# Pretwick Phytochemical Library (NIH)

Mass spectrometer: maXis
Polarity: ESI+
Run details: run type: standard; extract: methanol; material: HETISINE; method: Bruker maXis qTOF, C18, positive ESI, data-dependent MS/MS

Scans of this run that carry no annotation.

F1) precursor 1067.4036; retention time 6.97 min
mz 1053.744 intens 10
mz 951.691 intens 11
mz 943.781 intens 12
mz 912.838 intens 15
mz 816.474 intens 15
mz 750.965 intens 12
mz 722.208 intens 11
mz 592.809 intens 13
mz 581.164 intens 15
mz 560.762 intens 21
mz 555.373 intens 25
mz 555.276 intens 12
mz 555.177 intens 11
mz 554.394 intens 25
mz 553.495 intens 18
mz 553.370 intens 100
mz 552.404 intens 15
mz 551.460 intens 18
mz 551.418 intens 13
mz 538.396 intens 17
mz 537.391 intens 19
mz 465.223 intens 14
mz 437.801 intens 16
mz 397.810 intens 15
mz 388.838 intens 10
mz 371.161 intens 14
mz 368.109 intens 10
mz 341.203 intens 17
mz 320.861 intens 17
mz 313.183 intens 14
mz 296.905 intens 10
mz 293.861 intens 9
mz 263.714 intens 14
mz 263.204 intens 16
mz 241.089 intens 11
mz 226.940 intens 19

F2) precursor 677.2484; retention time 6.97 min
mz 675.301 intens 43
mz 655.423 intens 77
mz 643.433 intens 85
mz 619.954 intens 40
mz 609.144 intens 57
mz 547.071 intens 58
mz 539.426 intens 74
mz 539.384 intens 55
mz 538.428 intens 70
mz 538.372 intens 62
mz 537.402 intens 75
mz 522.727 intens 53
mz 511.070 intens 74
mz 508.693 intens 40
mz 488.737 intens 28
mz 469.138 intens 74
mz 466.796 intens 49
mz 457.460 intens 30
mz 457.235 intens 32
mz 447.886 intens 30
mz 425.220 intens 66
mz 419.160 intens 66
mz 399.216 intens 68
mz 385.165 intens 47
mz 372.161 intens 77
mz 361.230 intens 47
mz 323.093 intens 64
mz 322.779 intens 26
mz 321.857 intens 51
mz 290.805 intens 45
mz 265.109 intens 100
mz 256.189 intens 40
mz 252.147 intens 66
mz 185.902 intens 81
mz 184.908 intens 91
mz 117.093 intens 57

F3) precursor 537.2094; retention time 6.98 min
mz 534.357 intens 33
mz 532.023 intens 28
mz 529.890 intens 37
mz 509.968 intens 27
mz 431.208 intens 37
mz 431.031 intens 46
mz 419.755 intens 49
mz 419.175 intens 35
mz 409.659 intens 33
mz 407.776 intens 29
mz 397.191 intens 28
mz 388.865 intens 45
mz 385.169 intens 32
mz 372.222 intens 35
mz 371.201 intens 34
mz 370.990 intens 52
mz 369.205 intens 100
mz 361.286 intens 37
mz 338.304 intens 49
mz 331.990 intens 32
mz 320.786 intens 34
mz 316.034 intens 35
mz 308.036 intens 78
mz 307.146 intens 35
mz 295.894 intens 29
mz 293.148 intens 39
mz 254.996 intens 27
mz 238.885 intens 50
mz 223.127 intens 41
mz 213.148 intens 47
mz 198.971 intens 39
mz 182.803 intens 44
mz 144.973 intens 63
mz 129.990 intens 52

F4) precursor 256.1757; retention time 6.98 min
mz 229.100 intens 32
mz 225.123 intens 58
mz 179.079 intens 75
mz 158.152 intens 77
mz 144.997 intens 91
mz 139.086 intens 85
mz 130.121 intens 34
mz 116.102 intens 57
mz 102.092 intens 100

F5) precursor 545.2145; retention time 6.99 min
mz 543.362 intens 23
mz 543.265 intens 45
mz 543.125 intens 64
mz 542.555 intens 87
mz 541.600 intens 51
mz 526.168 intens 75
mz 497.146 intens 57
mz 421.150 intens 40
mz 387.105 intens 66
mz 366.656 intens 36
mz 365.129 intens 81
mz 364.962 intens 51
mz 348.896 intens 45
mz 346.347 intens 42
mz 340.170 intens 72
mz 328.810 intens 74
mz 324.795 intens 38
mz 322.049 intens 85
mz 316.364 intens 72
mz 311.290 intens 59
mz 303.321 intens 83
mz 301.774 intens 40
mz 240.944 intens 57
mz 213.264 intens 100
mz 204.961 intens 68
mz 204.022 intens 57
mz 189.047 intens 60
mz 183.077 intens 55
mz 136.019 intens 74

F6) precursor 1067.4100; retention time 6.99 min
mz 854.585 intens 16
mz 841.850 intens 19
mz 825.153 intens 30
mz 649.734 intens 20
mz 617.266 intens 25
mz 592.997 intens 24
mz 556.359 intens 25
mz 555.368 intens 38
mz 554.362 intens 39
mz 554.286 intens 24
mz 553.372 intens 100
mz 553.289 intens 21
mz 551.408 intens 21
mz 542.773 intens 15
mz 539.981 intens 18
mz 539.392 intens 30
mz 538.377 intens 26
mz 537.397 intens 51
mz 509.398 intens 15
mz 501.104 intens 26
mz 484.338 intens 14
mz 461.834 intens 18
mz 449.551 intens 17
mz 446.964 intens 16
mz 418.475 intens 24
mz 346.799 intens 23
mz 342.818 intens 16
mz 329.825 intens 14
mz 314.963 intens 23
mz 313.164 intens 21
mz 296.199 intens 16
mz 282.947 intens 23
mz 270.974 intens 16
mz 212.231 intens 26
mz 197.978 intens 19
mz 128.955 intens 21

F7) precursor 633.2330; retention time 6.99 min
mz 631.588 intens 40
mz 631.489 intens 44
mz 631.399 intens 49
mz 630.589 intens 51
mz 626.871 intens 35
mz 601.329 intens 58
mz 601.221 intens 40
mz 587.620 intens 19
mz 577.398 intens 40
mz 566.854 intens 30
mz 562.871 intens 23
mz 551.105 intens 37
mz 537.412 intens 47
mz 521.271 intens 47
mz 517.339 intens 16
mz 500.213 intens 25
mz 493.143 intens 70
mz 490.746 intens 67
mz 483.091 intens 49
mz 483.001 intens 9
mz 399.296 intens 100
mz 381.219 intens 75
mz 380.244 intens 60
mz 347.192 intens 77
mz 341.213 intens 67
mz 335.758 intens 9
mz 310.297 intens 91
mz 294.885 intens 53
mz 249.094 intens 56
mz 228.980 intens 21
mz 226.942 intens 58
mz 191.926 intens 61

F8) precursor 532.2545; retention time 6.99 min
mz 529.254 intens 67
mz 517.135 intens 59
mz 516.262 intens 43
mz 433.045 intens 80
mz 420.354 intens 69
mz 363.708 intens 33
mz 352.859 intens 67
mz 342.258 intens 71
mz 280.025 intens 92
mz 255.231 intens 76
mz 255.012 intens 80
mz 184.887 intens 67
mz 179.204 intens 20
mz 178.049 intens 100
mz 161.072 intens 37
mz 160.099 intens 35
mz 142.977 intens 67
mz 102.930 intens 41
mz 102.058 intens 88

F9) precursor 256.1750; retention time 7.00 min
mz 212.141 intens 79
mz 210.105 intens 60
mz 194.116 intens 76
mz 187.142 intens 78
mz 172.173 intens 100
mz 157.102 intens 48
mz 144.131 intens 83
mz 133.989 intens 62
mz 130.121 intens 83
mz 117.108 intens 66
mz 107.860 intens 9

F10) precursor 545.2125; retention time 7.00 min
mz 543.436 intens 51
mz 543.385 intens 75
mz 543.070 intens 68
mz 542.866 intens 62
mz 542.567 intens 100
mz 541.323 intens 47
mz 540.739 intens 60
mz 524.352 intens 85
mz 511.187 intens 62
mz 491.902 intens 77
mz 484.080 intens 43
mz 469.837 intens 85
mz 465.455 intens 75
mz 443.227 intens 47
mz 404.875 intens 62
mz 394.233 intens 66
mz 381.265 intens 47
mz 350.187 intens 62
mz 349.188 intens 96
mz 342.273 intens 75
mz 322.267 intens 53
mz 313.119 intens 60
mz 308.033 intens 53
mz 275.091 intens 77
mz 232.739 intens 75
mz 209.042 intens 55
mz 199.041 intens 81
mz 186.223 intens 66
mz 180.943 intens 92
mz 162.934 intens 47

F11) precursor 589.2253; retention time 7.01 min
mz 587.210 intens 67
mz 585.485 intens 51
mz 545.349 intens 44
mz 545.182 intens 51
mz 544.211 intens 46
mz 530.161 intens 59
mz 529.217 intens 59
mz 521.040 intens 70
mz 519.823 intens 54
mz 509.178 intens 59
mz 493.125 intens 69
mz 487.304 intens 62
mz 456.167 intens 59
mz 455.207 intens 51
mz 414.791 intens 52
mz 376.315 intens 46
mz 350.101 intens 48
mz 346.869 intens 52
mz 339.139 intens 49
mz 321.311 intens 48
mz 320.102 intens 43
mz 315.147 intens 44
mz 295.124 intens 66
mz 293.128 intens 64
mz 283.295 intens 79
mz 279.103 intens 54
mz 269.851 intens 41
mz 265.125 intens 70
mz 263.110 intens 77
mz 252.868 intens 59
mz 251.064 intens 75
mz 248.124 intens 87
mz 220.117 intens 67
mz 211.020 intens 64
mz 207.110 intens 64
mz 134.102 intens 100

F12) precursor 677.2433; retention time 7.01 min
mz 674.572 intens 37
mz 667.586 intens 42
mz 667.467 intens 27
mz 664.801 intens 35
mz 637.344 intens 48
mz 626.139 intens 49
mz 620.360 intens 34
mz 583.753 intens 30
mz 582.287 intens 58
mz 577.288 intens 44
mz 552.489 intens 42
mz 544.327 intens 28
mz 541.350 intens 51
mz 539.400 intens 46
mz 539.111 intens 28
mz 538.400 intens 100
mz 538.104 intens 38
mz 537.397 intens 63
mz 532.620 intens 35
mz 530.913 intens 27
mz 527.264 intens 72
mz 520.000 intens 25
mz 469.250 intens 42
mz 427.810 intens 56
mz 410.799 intens 58
mz 403.135 intens 28
mz 343.132 intens 46
mz 330.248 intens 48
mz 300.820 intens 56
mz 258.104 intens 70
mz 233.009 intens 59
mz 161.016 intens 63
mz 135.004 intens 58

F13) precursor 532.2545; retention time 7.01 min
mz 530.427 intens 27
mz 529.135 intens 23
mz 499.394 intens 60
mz 490.807 intens 52
mz 488.315 intens 32
mz 487.330 intens 23
mz 482.383 intens 35
mz 441.151 intens 44
mz 397.484 intens 42
mz 372.253 intens 40
mz 368.858 intens 33
mz 342.266 intens 39
mz 337.148 intens 61
mz 251.162 intens 44
mz 245.133 intens 60
mz 233.134 intens 49
mz 189.126 intens 59
mz 174.080 intens 27
mz 144.021 intens 48
mz 143.020 intens 100

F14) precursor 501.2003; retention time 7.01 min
mz 494.890 intens 55
mz 489.697 intens 33
mz 454.438 intens 39
mz 454.328 intens 84
mz 415.180 intens 51
mz 413.179 intens 90
mz 378.759 intens 88
mz 367.197 intens 65
mz 348.119 intens 69
mz 305.164 intens 71
mz 296.991 intens 100
mz 294.134 intens 65
mz 293.942 intens 63
mz 291.151 intens 69
mz 280.162 intens 86
mz 276.165 intens 71
mz 265.965 intens 80
mz 227.209 intens 86
mz 221.039 intens 88
mz 189.052 intens 71
mz 166.086 intens 82

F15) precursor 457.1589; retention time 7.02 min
mz 455.436 intens 95
mz 454.451 intens 100
mz 422.139 intens 39
mz 415.894 intens 55
mz 397.155 intens 84
mz 374.294 intens 43
mz 341.092 intens 73
mz 333.115 intens 84
mz 308.099 intens 95
mz 184.902 intens 59
mz 183.007 intens 95
mz 181.980 intens 11
mz 175.074 intens 80
mz 174.998 intens 91
mz 158.987 intens 52

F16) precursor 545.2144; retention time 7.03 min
mz 543.403 intens 59
mz 525.282 intens 70
mz 513.358 intens 24
mz 464.189 intens 63
mz 463.195 intens 59
mz 460.372 intens 57
mz 445.324 intens 48
mz 432.436 intens 50
mz 388.971 intens 44
mz 351.689 intens 22
mz 351.029 intens 100
mz 331.124 intens 93
mz 329.111 intens 59
mz 319.052 intens 20
mz 317.093 intens 81
mz 311.803 intens 80
mz 306.198 intens 69
mz 293.093 intens 52
mz 269.126 intens 54
mz 261.051 intens 89
mz 259.125 intens 78
mz 247.022 intens 54
mz 244.930 intens 85
mz 234.963 intens 70
mz 230.993 intens 48
mz 218.999 intens 44
mz 199.004 intens 74
mz 195.936 intens 80
mz 190.964 intens 61
mz 190.929 intens 57
mz 184.886 intens 50
mz 180.945 intens 39
mz 164.957 intens 80
mz 133.078 intens 65
mz 114.966 intens 63
mz 100.971 intens 94

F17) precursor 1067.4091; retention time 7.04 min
mz 1001.891 intens 12
mz 801.168 intens 12
mz 656.845 intens 20
mz 648.212 intens 15
mz 613.848 intens 12
mz 557.261 intens 15
mz 556.321 intens 21
mz 555.363 intens 17
mz 555.261 intens 14
mz 554.367 intens 65
mz 553.366 intens 100
mz 552.385 intens 12
mz 539.180 intens 12
mz 538.405 intens 16
mz 537.398 intens 40
mz 536.914 intens 11
mz 499.923 intens 21
mz 496.853 intens 15
mz 492.122 intens 14
mz 463.225 intens 14
mz 460.842 intens 16
mz 450.843 intens 12
mz 411.150 intens 18
mz 408.374 intens 14
mz 397.226 intens 13
mz 389.254 intens 16
mz 358.142 intens 17
mz 343.142 intens 23
mz 339.847 intens 13
mz 327.220 intens 13
mz 313.181 intens 12
mz 249.905 intens 11
mz 243.947 intens 16
mz 241.924 intens 20
mz 226.945 intens 24
mz 215.032 intens 15

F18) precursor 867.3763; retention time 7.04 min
mz 735.484 intens 7
mz 704.971 intens 6
mz 686.424 intens 8
mz 594.821 intens 7
mz 557.153 intens 9
mz 540.383 intens 8
mz 539.427 intens 6
mz 539.388 intens 24
mz 538.396 intens 48
mz 538.035 intens 6
mz 537.390 intens 100
mz 537.320 intens 6
mz 536.914 intens 6
mz 468.073 intens 6
mz 466.881 intens 6
mz 459.898 intens 6
mz 443.134 intens 7
mz 440.850 intens 8
mz 401.175 intens 5
mz 390.877 intens 6
mz 354.142 intens 5
mz 352.175 intens 7
mz 349.178 intens 7
mz 325.954 intens 6
mz 317.150 intens 7
mz 298.099 intens 6
mz 296.826 intens 7
mz 291.110 intens 5
mz 274.959 intens 7
mz 270.974 intens 6
mz 260.948 intens 7
mz 242.928 intens 6
mz 241.862 intens 7
mz 226.950 intens 8
mz 219.916 intens 7
mz 156.943 intens 8

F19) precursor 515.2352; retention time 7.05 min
mz 513.339 intens 9
mz 499.358 intens 8
mz 442.300 intens 6
mz 398.174 intens 8
mz 372.213 intens 9
mz 333.289 intens 6
mz 304.108 intens 6
mz 303.154 intens 8
mz 243.092 intens 2
mz 242.850 intens 9
mz 233.072 intens 8
mz 184.889 intens 7
mz 161.028 intens 4
mz 156.953 intens 6
mz 154.994 intens 8
mz 145.098 intens 2
mz 145.010 intens 6
mz 144.827 intens 9
mz 144.150 intens 2
mz 143.015 intens 100
mz 133.034 intens 8
mz 130.994 intens 9
mz 123.041 intens 6
mz 119.056 intens 3
mz 119.016 intens 11
mz 118.896 intens 11
mz 117.052 intens 6
mz 117.021 intens 8
mz 115.023 intens 22
mz 105.999 intens 3
mz 104.999 intens 13

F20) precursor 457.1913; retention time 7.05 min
mz 447.161 intens 68
mz 421.174 intens 95
mz 416.185 intens 52
mz 398.170 intens 45
mz 375.693 intens 46
mz 371.162 intens 59
mz 355.315 intens 57
mz 353.370 intens 84
mz 296.195 intens 68
mz 284.311 intens 48
mz 264.079 intens 38
mz 255.059 intens 79
mz 244.105 intens 61
mz 238.918 intens 95
mz 233.115 intens 62
mz 217.232 intens 52
mz 215.137 intens 41
mz 202.818 intens 62
mz 189.058 intens 77
mz 159.125 intens 86
mz 158.077 intens 48
mz 135.032 intens 38
mz 132.099 intens 100

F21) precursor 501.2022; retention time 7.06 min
mz 499.327 intens 48
mz 498.260 intens 24
mz 483.322 intens 46
mz 463.203 intens 70
mz 420.729 intens 48
mz 403.218 intens 76
mz 364.258 intens 72
mz 351.267 intens 30
mz 324.977 intens 35
mz 307.243 intens 85
mz 294.129 intens 100
mz 205.968 intens 87
mz 184.883 intens 63
mz 180.212 intens 9
mz 144.174 intens 19

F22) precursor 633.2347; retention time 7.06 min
mz 631.396 intens 64
mz 631.177 intens 66
mz 630.577 intens 86
mz 604.230 intens 42
mz 562.261 intens 56
mz 562.217 intens 54
mz 561.171 intens 51
mz 558.271 intens 88
mz 557.213 intens 47
mz 545.204 intens 54
mz 538.404 intens 49
mz 537.457 intens 42
mz 537.403 intens 85
mz 533.225 intens 51
mz 521.311 intens 75
mz 515.215 intens 42
mz 514.978 intens 59
mz 513.164 intens 63
mz 462.479 intens 71
mz 418.161 intens 59
mz 374.328 intens 100
mz 369.301 intens 59
mz 363.931 intens 75
mz 354.846 intens 61
mz 331.130 intens 63
mz 314.790 intens 58
mz 301.213 intens 92
mz 285.870 intens 68
mz 261.089 intens 53
mz 259.022 intens 46
mz 255.132 intens 61
mz 253.041 intens 63
mz 247.121 intens 83
mz 235.079 intens 98
mz 229.070 intens 53
mz 165.924 intens 49

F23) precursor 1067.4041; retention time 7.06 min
mz 811.096 intens 10
mz 734.323 intens 14
mz 722.671 intens 10
mz 709.781 intens 13
mz 674.513 intens 15
mz 615.090 intens 11
mz 557.274 intens 15
mz 556.378 intens 16
mz 556.264 intens 14
mz 555.366 intens 39
mz 555.275 intens 17
mz 554.364 intens 63
mz 553.364 intens 100
mz 553.040 intens 12
mz 552.414 intens 14
mz 551.411 intens 13
mz 540.405 intens 15
mz 538.396 intens 16
mz 537.400 intens 49
mz 522.821 intens 12
mz 437.912 intens 11
mz 427.187 intens 12
mz 423.481 intens 10
mz 416.799 intens 10
mz 414.814 intens 13
mz 401.916 intens 17
mz 384.805 intens 12
mz 371.830 intens 17
mz 348.676 intens 13
mz 329.105 intens 14
mz 320.868 intens 20
mz 244.752 intens 13
mz 243.276 intens 10
mz 226.960 intens 15
mz 217.088 intens 10
mz 175.124 intens 17

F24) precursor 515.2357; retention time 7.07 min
mz 513.407 intens 21
mz 511.326 intens 13
mz 489.762 intens 12
mz 473.345 intens 15
mz 329.210 intens 15
mz 327.800 intens 12
mz 311.191 intens 13
mz 305.140 intens 9
mz 288.099 intens 14
mz 273.176 intens 13
mz 257.046 intens 8
mz 249.103 intens 17
mz 226.954 intens 14
mz 195.065 intens 11
mz 161.032 intens 23
mz 145.016 intens 12
mz 144.872 intens 9
mz 144.020 intens 28
mz 144.013 intens 14
mz 144.006 intens 20
mz 143.015 intens 100
mz 133.033 intens 59
mz 116.059 intens 11
mz 115.022 intens 46
mz 114.863 intens 8
mz 107.002 intens 15
mz 105.001 intens 52
mz 104.890 intens 20

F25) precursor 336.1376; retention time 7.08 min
mz 298.085 intens 5
mz 238.227 intens 6
mz 237.867 intens 4
mz 226.133 intens 6
mz 225.272 intens 3
mz 225.130 intens 13
mz 224.129 intens 100
mz 224.043 intens 4
mz 222.895 intens 6
mz 210.107 intens 3
mz 207.089 intens 5
mz 198.168 intens 6
mz 196.090 intens 7
mz 195.087 intens 33
mz 194.085 intens 6
mz 180.105 intens 7
mz 180.060 intens 5
mz 165.090 intens 9
mz 164.104 intens 7
mz 156.948 intens 9
mz 153.110 intens 9
mz 152.104 intens 13
mz 152.060 intens 5
mz 150.094 intens 15
mz 137.091 intens 6
mz 127.065 intens 8
mz 124.836 intens 5
mz 121.102 intens 7
mz 120.955 intens 5
mz 110.096 intens 7
mz 110.077 intens 8
mz 109.110 intens 6
mz 108.079 intens 7
mz 107.090 intens 8
mz 99.046 intens 4

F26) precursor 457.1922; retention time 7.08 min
mz 450.416 intens 62
mz 449.205 intens 57
mz 434.205 intens 100
mz 399.184 intens 28
mz 395.205 intens 30
mz 371.168 intens 83
mz 366.194 intens 89
mz 353.932 intens 45
mz 344.275 intens 64
mz 313.291 intens 62
mz 310.847 intens 21
mz 309.851 intens 45
mz 297.011 intens 17
mz 285.187 intens 19
mz 261.125 intens 77
mz 236.069 intens 60
mz 176.869 intens 55

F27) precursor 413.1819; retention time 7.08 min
mz 408.306 intens 94
mz 407.441 intens 77
mz 397.428 intens 100
mz 352.163 intens 38
mz 343.109 intens 72
mz 322.188 intens 62
mz 286.022 intens 75
mz 285.033 intens 60
mz 283.268 intens 74
mz 225.741 intens 9
mz 203.065 intens 74
mz 187.155 intens 17
mz 107.976 intens 32

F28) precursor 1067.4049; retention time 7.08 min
mz 1054.588 intens 16
mz 1028.472 intens 15
mz 1010.716 intens 14
mz 886.801 intens 14
mz 747.036 intens 17
mz 730.246 intens 14
mz 705.694 intens 15
mz 679.428 intens 27
mz 679.221 intens 14
mz 592.832 intens 21
mz 556.359 intens 23
mz 556.283 intens 27
mz 555.417 intens 22
mz 555.363 intens 31
mz 554.366 intens 100
mz 554.112 intens 16
mz 553.461 intens 22
mz 553.362 intens 73
mz 553.265 intens 20
mz 552.413 intens 17
mz 551.401 intens 22
mz 543.630 intens 16
mz 538.414 intens 19
mz 537.398 intens 46
mz 532.091 intens 14
mz 515.231 intens 16
mz 505.183 intens 18
mz 466.791 intens 20
mz 464.197 intens 16
mz 444.148 intens 27
mz 431.977 intens 26
mz 382.969 intens 13
mz 378.166 intens 16
mz 323.862 intens 16
mz 225.081 intens 26
mz 185.883 intens 15

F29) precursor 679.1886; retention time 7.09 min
mz 677.480 intens 57
mz 677.460 intens 68
mz 676.505 intens 52
mz 676.438 intens 34
mz 675.641 intens 28
mz 675.470 intens 35
mz 646.693 intens 35
mz 641.394 intens 49
mz 609.334 intens 72
mz 559.226 intens 42
mz 553.508 intens 29
mz 539.402 intens 23
mz 538.423 intens 53
mz 537.391 intens 100
mz 513.295 intens 52
mz 507.001 intens 39
mz 503.061 intens 41
mz 501.183 intens 61
mz 500.880 intens 41
mz 459.159 intens 24
mz 422.208 intens 27
mz 387.210 intens 34
mz 361.214 intens 19
mz 353.270 intens 44
mz 332.109 intens 52
mz 300.147 intens 49
mz 297.120 intens 34
mz 295.959 intens 18
mz 293.297 intens 20
mz 261.112 intens 34
mz 251.932 intens 42
mz 233.018 intens 66
mz 216.986 intens 56
mz 197.927 intens 39
mz 165.067 intens 37
mz 135.000 intens 58

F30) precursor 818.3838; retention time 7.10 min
mz 590.204 intens 2
mz 540.385 intens 3
mz 539.388 intens 11
mz 538.395 intens 44
mz 537.393 intens 100
mz 537.190 intens 2
mz 536.360 intens 2
mz 514.436 intens 2
mz 493.041 intens 2
mz 420.297 intens 3
mz 374.783 intens 2
mz 364.855 intens 2
mz 323.891 intens 2
mz 288.153 intens 3
mz 226.960 intens 3
mz 179.806 intens 2
mz 126.116 intens 2

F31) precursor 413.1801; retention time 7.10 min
mz 409.090 intens 82
mz 399.307 intens 62
mz 378.654 intens 59
mz 339.165 intens 87
mz 337.360 intens 67
mz 332.225 intens 72
mz 325.232 intens 92
mz 185.108 intens 82
mz 184.883 intens 21
mz 107.974 intens 100
mz 107.852 intens 87

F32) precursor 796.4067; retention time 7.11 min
mz 791.608 intens 15
mz 660.073 intens 12
mz 543.380 intens 14
mz 539.392 intens 13
mz 537.392 intens 23
mz 518.412 intens 16
mz 515.249 intens 11
mz 509.137 intens 11
mz 497.785 intens 11
mz 416.775 intens 13
mz 367.193 intens 17
mz 362.051 intens 10
mz 347.210 intens 12
mz 330.226 intens 14
mz 329.207 intens 28
mz 317.118 intens 13
mz 304.806 intens 12
mz 296.284 intens 12
mz 290.068 intens 10
mz 283.280 intens 13
mz 282.288 intens 12
mz 282.258 intens 12
mz 280.125 intens 11
mz 278.133 intens 12
mz 265.245 intens 12
mz 241.225 intens 10
mz 191.176 intens 11
mz 179.039 intens 10
mz 161.026 intens 15
mz 144.014 intens 16
mz 143.017 intens 100
mz 135.116 intens 13
mz 133.034 intens 12
mz 116.027 intens 13
mz 115.020 intens 26
mz 105.002 intens 11

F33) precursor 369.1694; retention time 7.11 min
mz 324.343 intens 60
mz 319.255 intens 57
mz 286.251 intens 91
mz 268.255 intens 45
mz 218.263 intens 19
mz 160.108 intens 94
mz 151.114 intens 100
mz 151.024 intens 53

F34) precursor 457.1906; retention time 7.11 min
mz 455.321 intens 54
mz 450.720 intens 46
mz 438.171 intens 46
mz 430.291 intens 17
mz 421.163 intens 65
mz 410.239 intens 19
mz 376.863 intens 32
mz 370.086 intens 82
mz 351.308 intens 67
mz 347.247 intens 44
mz 344.142 intens 52
mz 337.324 intens 33
mz 305.258 intens 46
mz 302.019 intens 22
mz 294.096 intens 9
mz 256.750 intens 48
mz 236.161 intens 100
mz 184.880 intens 19
mz 142.939 intens 61

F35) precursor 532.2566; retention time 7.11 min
mz 530.376 intens 22
mz 530.252 intens 18
mz 529.345 intens 12
mz 486.350 intens 13
mz 423.203 intens 6
mz 397.238 intens 18
mz 394.830 intens 17
mz 393.214 intens 3
mz 371.258 intens 20
mz 369.259 intens 16
mz 317.178 intens 23
mz 311.304 intens 16
mz 254.024 intens 11
mz 251.139 intens 17
mz 250.175 intens 9
mz 186.087 intens 10
mz 161.021 intens 21
mz 145.115 intens 8
mz 145.038 intens 12
mz 143.017 intens 100
mz 133.076 intens 28
mz 115.021 intens 23

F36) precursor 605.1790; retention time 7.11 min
mz 603.405 intens 18
mz 577.594 intens 12
mz 572.192 intens 14
mz 565.130 intens 16
mz 543.366 intens 12
mz 540.336 intens 12
mz 539.384 intens 18
mz 538.393 intens 30
mz 537.399 intens 100
mz 522.339 intens 15
mz 515.335 intens 19
mz 487.330 intens 25
mz 473.475 intens 17
mz 455.308 intens 13
mz 453.005 intens 14
mz 449.281 intens 18
mz 412.042 intens 18
mz 390.248 intens 21
mz 357.848 intens 13
mz 356.675 intens 20
mz 352.836 intens 20
mz 346.783 intens 27
mz 339.293 intens 21
mz 332.193 intens 18
mz 325.254 intens 15
mz 319.191 intens 15
mz 319.138 intens 13
mz 314.910 intens 20
mz 288.748 intens 12
mz 260.074 intens 17
mz 213.008 intens 14
mz 197.978 intens 14
mz 184.894 intens 15
mz 178.999 intens 11
mz 158.962 intens 20
mz 155.106 intens 20

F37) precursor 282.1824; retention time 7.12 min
mz 264.267 intens 15
mz 255.180 intens 21
mz 240.277 intens 34
mz 240.237 intens 15
mz 238.251 intens 19
mz 233.860 intens 5
mz 224.225 intens 6
mz 207.892 intens 20
mz 205.200 intens 16
mz 203.857 intens 17
mz 196.117 intens 17
mz 173.959 intens 22
mz 170.158 intens 17
mz 168.129 intens 26
mz 163.144 intens 16
mz 149.025 intens 24
mz 141.939 intens 9
mz 140.135 intens 18
mz 135.111 intens 19
mz 133.982 intens 21
mz 128.142 intens 8
mz 123.119 intens 24
mz 122.105 intens 22
mz 121.100 intens 34
mz 111.117 intens 16
mz 109.102 intens 100
mz 107.083 intens 38
mz 105.073 intens 29
mz 100.077 intens 20
mz 97.104 intens 13
mz 97.067 intens 8
mz 95.087 intens 27

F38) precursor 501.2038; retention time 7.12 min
mz 499.692 intens 78
mz 494.075 intens 43
mz 493.889 intens 78
mz 478.935 intens 67
mz 467.294 intens 80
mz 463.194 intens 59
mz 458.337 intens 48
mz 445.328 intens 78
mz 441.138 intens 80
mz 430.976 intens 76
mz 421.264 intens 52
mz 408.720 intens 78
mz 400.179 intens 85
mz 348.788 intens 74
mz 325.232 intens 85
mz 325.128 intens 50
mz 321.060 intens 65
mz 313.323 intens 41
mz 311.718 intens 48
mz 305.119 intens 67
mz 284.267 intens 98
mz 270.276 intens 52
mz 226.957 intens 85
mz 214.204 intens 87
mz 211.072 intens 48
mz 195.173 intens 59
mz 182.891 intens 74
mz 181.122 intens 67
mz 163.908 intens 100
mz 147.121 intens 89
mz 134.150 intens 85

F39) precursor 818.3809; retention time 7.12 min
mz 659.597 intens 4
mz 650.398 intens 3
mz 646.961 intens 4
mz 565.574 intens 3
mz 540.403 intens 5
mz 539.396 intens 11
mz 538.485 intens 3
mz 538.396 intens 23
mz 537.476 intens 3
mz 537.391 intens 100
mz 536.475 intens 3
mz 534.601 intens 4
mz 527.583 intens 3
mz 517.234 intens 3
mz 497.461 intens 3
mz 468.387 intens 3
mz 421.215 intens 3
mz 404.802 intens 3
mz 390.853 intens 3
mz 387.159 intens 3
mz 375.863 intens 3
mz 371.151 intens 3
mz 369.282 intens 3
mz 352.907 intens 3
mz 349.948 intens 5
mz 306.201 intens 3
mz 303.071 intens 4
mz 297.162 intens 3
mz 290.896 intens 4
mz 270.987 intens 4
mz 259.907 intens 6
mz 247.870 intens 3
mz 245.080 intens 4
mz 205.885 intens 4
mz 151.969 intens 4
mz 143.084 intens 4

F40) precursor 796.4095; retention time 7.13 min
mz 793.581 intens 19
mz 793.491 intens 16
mz 778.615 intens 16
mz 757.643 intens 19
mz 543.324 intens 19
mz 513.385 intens 15
mz 490.811 intens 17
mz 471.278 intens 21
mz 469.931 intens 21
mz 468.857 intens 18
mz 465.231 intens 20
mz 465.167 intens 17
mz 375.180 intens 22
mz 370.894 intens 20
mz 331.199 intens 18
mz 329.221 intens 24
mz 324.927 intens 16
mz 305.091 intens 16
mz 296.887 intens 21
mz 290.150 intens 23
mz 282.328 intens 41
mz 282.284 intens 17
mz 279.136 intens 23
mz 266.943 intens 19
mz 247.021 intens 17
mz 216.928 intens 23
mz 212.991 intens 26
mz 179.036 intens 30
mz 161.036 intens 30
mz 151.974 intens 28
mz 144.029 intens 30
mz 143.017 intens 100
mz 142.112 intens 28
mz 135.104 intens 26
mz 133.009 intens 31
mz 95.074 intens 26
